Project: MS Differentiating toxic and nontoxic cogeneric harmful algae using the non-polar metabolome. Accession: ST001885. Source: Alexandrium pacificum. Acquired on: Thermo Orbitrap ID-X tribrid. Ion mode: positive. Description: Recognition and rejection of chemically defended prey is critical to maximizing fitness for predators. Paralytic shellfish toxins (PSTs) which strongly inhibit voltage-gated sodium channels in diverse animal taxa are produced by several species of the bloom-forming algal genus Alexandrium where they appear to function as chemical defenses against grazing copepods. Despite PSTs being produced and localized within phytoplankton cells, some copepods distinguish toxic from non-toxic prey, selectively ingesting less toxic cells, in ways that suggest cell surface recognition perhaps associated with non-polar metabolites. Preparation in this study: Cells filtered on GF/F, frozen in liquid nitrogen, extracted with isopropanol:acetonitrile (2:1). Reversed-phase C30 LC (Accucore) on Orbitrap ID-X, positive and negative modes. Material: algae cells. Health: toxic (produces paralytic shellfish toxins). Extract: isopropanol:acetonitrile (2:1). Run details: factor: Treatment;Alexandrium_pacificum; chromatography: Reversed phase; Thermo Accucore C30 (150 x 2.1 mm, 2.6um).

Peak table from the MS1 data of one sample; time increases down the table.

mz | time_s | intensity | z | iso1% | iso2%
692.567 | 221 | 1.3e6 | 1 | 41 | -
956.631 | 221 | 8.5e5 | 1 | 66 | -
669.449 | 221 | 8.0e5 | 1 | 52 | -
1315.909 | 221 | 6.9e5 | 1 | 116 | 55
616.494 | 221 | 5.9e5 | 1 | 52 | -
1222.889 | 221 | 5.6e5 | 1 | 75 | -
1227.844 | 222 | 1.4e6 | 1 | 71 | 31
692.525 | 222 | 7.3e5 | - | - | -
331.227 | 222 | 6.2e5 | 1 | 33 | -
630.477 | 222 | 5.9e5 | 1 | 31 | -
693.528 | 222 | 5.4e5 | - | - | -
411.431 | 222 | 5.1e5 | - | - | -
659.467 | 222 | 1.8e6 | 1 | 57 | 15
641.457 | 222 | 8.5e5 | 1 | 41 | -
1339.909 | 223 | 1.7e6 | 1 | 88 | 44
924.693 | 223 | 1.6e6 | 1 | 49 | 19
697.423 | 223 | 1.2e6 | 1 | 43 | -
914.620 | 223 | 9.2e5 | 1 | 43 | 56
688.491 | 223 | 7.5e5 | 1 | 41 | -
385.274 | 223 | 7.4e5 | - | - | -
760.588 | 223 | 5.6e5 | 1 | 45 | -
858.645 | 223 | 1.7e6 | 1 | 62 | 21
703.505 | 223 | 1.2e6 | 1 | 64 | 27
631.491 | 223 | 6.1e5 | 1 | 36 | -
812.544 | 224 | 1.8e6 | 1 | 52 | -
1149.654 | 224 | 1.3e6 | 1 | 55 | 25
436.342 | 224 | 9.7e5 | 1 | 32 | -
478.389 | 224 | 8.7e5 | 1 | 32 | -
651.640 | 224 | 8.2e5 | 1 | 60 | -
695.486 | 224 | 7.7e5 | 1 | 37 | -
679.491 | 224 | 7.3e5 | - | - | -
652.551 | 224 | 6.9e5 | 1 | 49 | -
702.567 | 224 | 6.1e5 | - | - | -
629.475 | 224 | 5.4e5 | - | - | -
607.493 | 224 | 5.2e5 | 1 | 39 | -
798.588 | 225 | 2.8e6 | 1 | 51 | -
818.641 | 225 | 2.3e6 | 1 | 23 | -
766.547 | 225 | 1.1e6 | 1 | 52 | 14
792.563 | 225 | 1.1e6 | 1 | 46 | -
821.589 | 225 | 8.6e5 | - | - | -
